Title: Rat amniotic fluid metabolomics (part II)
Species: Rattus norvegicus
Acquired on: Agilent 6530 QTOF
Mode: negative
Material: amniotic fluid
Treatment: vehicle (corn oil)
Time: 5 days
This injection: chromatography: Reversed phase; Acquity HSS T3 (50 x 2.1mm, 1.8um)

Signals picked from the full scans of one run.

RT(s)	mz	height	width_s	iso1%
32	520.911	9.2e4	2	9
32	588.899	8.4e4	2	10
32	656.886	4.9e4	2	-
32	349.060	4.4e4	3	10
32	724.874	3.9e4	2	-
32	417.048	3.7e4	3	13
32	860.850	1.9e4	2	-
32	824.973	1.7e4	2	-
32	604.872	9.1e3	2	-
32	536.885	9.1e3	2	-
32	199.069	7.8e3	5	-
32	468.898	7.4e3	2	-
32	517.148	6.4e3	4	-
32	112.986	3.7e5	3	2
32	180.973	7.1e4	3	3
32	281.073	4.0e4	4	11
32	390.891	2.5e4	2	-
32	186.929	1.9e4	2	-
32	164.947	1.3e4	2	-
33	213.085	1.2e5	4	8
33	238.931	5.0e4	2	-
33	306.918	4.9e4	2	-
33	374.906	2.9e4	3	-
33	510.881	2.0e4	2	-
33	240.928	1.7e4	3	-
33	308.915	1.6e4	4	-
33	170.943	1.4e4	2	-
33	203.056	7.9e3	2	-
33	339.030	7.5e3	3	-
33	407.018	7.3e3	2	-
33	475.004	6.2e3	2	-
33	102.957	6.8e4	2	-
33	286.860	3.2e4	3	-
33	288.858	2.9e4	3	-
33	313.185	2.6e4	2	-
33	228.903	2.4e4	2	-
33	104.954	1.9e4	2	-
33	230.899	1.5e4	2	-
33	354.848	1.3e4	2	-
33	381.172	1.3e4	3	-
33	356.845	1.2e4	2	-
33	290.855	1.0e4	3	-
33	449.160	1.0e4	4	-
33	344.819	9.7e3	3	-
33	472.762	8.1e3	3	-
33	482.792	7.8e3	2	-
33	414.804	7.4e3	3	-
33	160.915	7.2e3	3	-
33	412.807	6.2e3	2	-
33	480.794	5.6e3	2	-
34	145.097	4.3e4	3	8
34	278.829	2.6e4	3	-
34	268.800	2.3e4	3	-
34	276.832	2.2e4	3	-
34	218.874	1.5e4	3	-
34	270.797	1.5e4	3	-
34	266.803	1.4e4	3	-
34	220.871	1.4e4	3	-
34	280.827	1.3e4	3	-
34	346.816	1.1e4	3	-
34	336.788	9.6e3	3	-
34	210.842	9.5e3	3	-
34	208.844	7.6e3	3	-
34	222.049	7.0e3	3	-
34	326.759	6.3e3	3	-
34	334.791	6.0e3	3	-
34	580.647	5.6e3	3	-
34	578.648	5.2e3	3	-
34	212.839	5.1e3	3	-
34	154.062	2.7e4	3	-
34	172.022	7.4e3	3	-
34	338.785	5.6e3	3	-
38	356.122	3.3e4	2	-
38	160.843	1.4e4	2	-
38	162.839	1.3e4	2	-
38	377.090	1.1e4	3	-
38	88.041	9.9e3	2	-
38	185.023	9.8e3	3	-
38	225.064	6.9e3	3	-
38	281.959	6.0e3	3	-
38	305.938	5.8e3	3	-
38	283.954	5.5e3	2	-
39	256.061	1.6e5	3	9
39	179.057	5.7e4	3	9
39	347.075	1.6e4	4	-
39	369.117	5.3e3	3	-
39	199.039	1.5e5	3	7
39	133.015	1.0e5	3	5
39	155.011	3.9e4	3	6
39	149.046	3.8e4	3	-
39	119.036	3.7e4	3	6
39	175.026	3.1e4	5	-
39	254.984	2.5e4	3	-
39	167.023	2.2e4	3	-
39	269.058	1.9e4	3	11
39	173.096	1.2e4	3	-
39	243.064	1.1e4	3	14
39	229.049	9.8e3	3	-
39	274.108	8.3e3	3	-
39	131.048	6.3e3	4	-
39	115.006	5.8e3	3	-
39	365.121	5.6e3	3	-
39	278.057	5.0e3	3	-
39	231.052	4.9e3	3	-
40	146.046	3.5e4	4	-
40	144.032	2.8e4	3	-
40	226.997	1.1e4	3	-
40	111.021	8.2e3	3	-
40	281.054	8.0e3	3	-
40	126.021	7.9e3	4	-
40	324.095	5.0e3	3	-
40	112.042	1.2e5	3	6
40	190.020	8.8e4	3	-
40	163.061	5.4e3	2	-
41	145.015	8.3e4	3	-
41	105.021	3.7e4	3	6
41	247.978	2.0e4	3	-
41	87.010	2.0e4	4	-
41	140.997	1.2e4	3	-
41	269.961	1.0e4	3	-
41	249.978	8.5e3	4	-
41	116.036	5.7e3	3	-
41	327.920	5.6e3	3	-
41	146.966	5.4e3	3	-
41	142.996	5.0e3	4	-
41	101.025	1.1e4	3	-
41	202.972	6.4e3	3	-
42	174.041	2.0e4	4	-
42	191.018	6.0e5	3	7
42	197.807	8.1e4	4	-
42	195.810	6.2e4	4	-
42	248.977	5.4e4	3	-
42	199.804	3.7e4	4	-
42	270.959	3.4e4	3	-
42	328.918	1.9e4	3	-
42	111.009	1.8e4	3	-
42	330.915	1.2e4	3	10
42	272.956	1.1e4	4	11
42	386.877	8.4e3	3	-
42	201.800	8.2e3	2	-
42	388.874	7.6e3	4	-
42	306.936	7.3e3	3	-
43	405.028	3.0e4	3	16
43	250.974	1.8e4	3	9
43	427.009	1.8e4	3	17
43	448.991	1.4e4	3	-
43	308.931	5.5e3	3	-
43	506.950	5.4e3	2	24
44	260.022	1.0e4	4	-
44	147.028	8.6e3	3	-
46	129.019	8.9e3	4	-
46	213.890	5.5e3	2	-
47	279.039	2.0e4	8	13
47	166.014	1.2e4	7	-
48	146.983	6.1e4	5	4
48	258.997	1.4e4	4	-
48	328.106	7.0e3	3	-
48	201.038	1.3e5	5	7
48	125.001	3.1e4	5	-
48	269.087	3.0e4	5	14
48	313.052	1.4e4	4	-
48	126.998	1.1e4	4	-
49	89.025	8.9e5	5	3
49	187.042	1.4e5	4	7
49	179.056	5.9e4	5	8
49	186.044	3.5e4	4	-
50	240.049	4.1e4	4	10
50	308.098	2.6e4	5	14
50	173.009	2.3e4	6	-
50	298.007	7.2e3	4	-
50	352.062	6.4e3	4	-
50	243.960	6.1e3	4	-
50	128.035	7.0e5	4	6
50	185.994	3.3e4	4	-
50	218.067	1.6e4	3	11
50	337.019	1.0e4	3	14
51	257.078	4.5e4	3	13
51	164.012	1.8e4	4	-
51	247.987	1.1e4	4	-
51	187.991	1.1e4	5	8
51	372.105	2.7e4	5	18
52	112.040	2.4e4	5	-
52	190.018	1.6e4	4	-
52	112.986	1.2e4	7	-
52	131.044	5.8e3	5	10
52	116.071	1.2e4	5	9
54	145.014	3.0e4	5	-
54	148.043	2.4e4	8	-
54	243.061	2.3e4	5	12
54	281.044	2.1e4	5	12
55	111.019	7.1e3	10	-
55	262.059	8.6e3	5	-
56	189.040	1.3e5	4	9
56	115.004	2.4e4	3	-
56	205.037	6.3e3	3	-
57	160.061	1.9e4	5	-
57	89.025	5.8e5	4	3
57	187.042	7.1e4	4	8
57	179.056	4.2e4	4	-
57	186.045	1.7e4	5	-
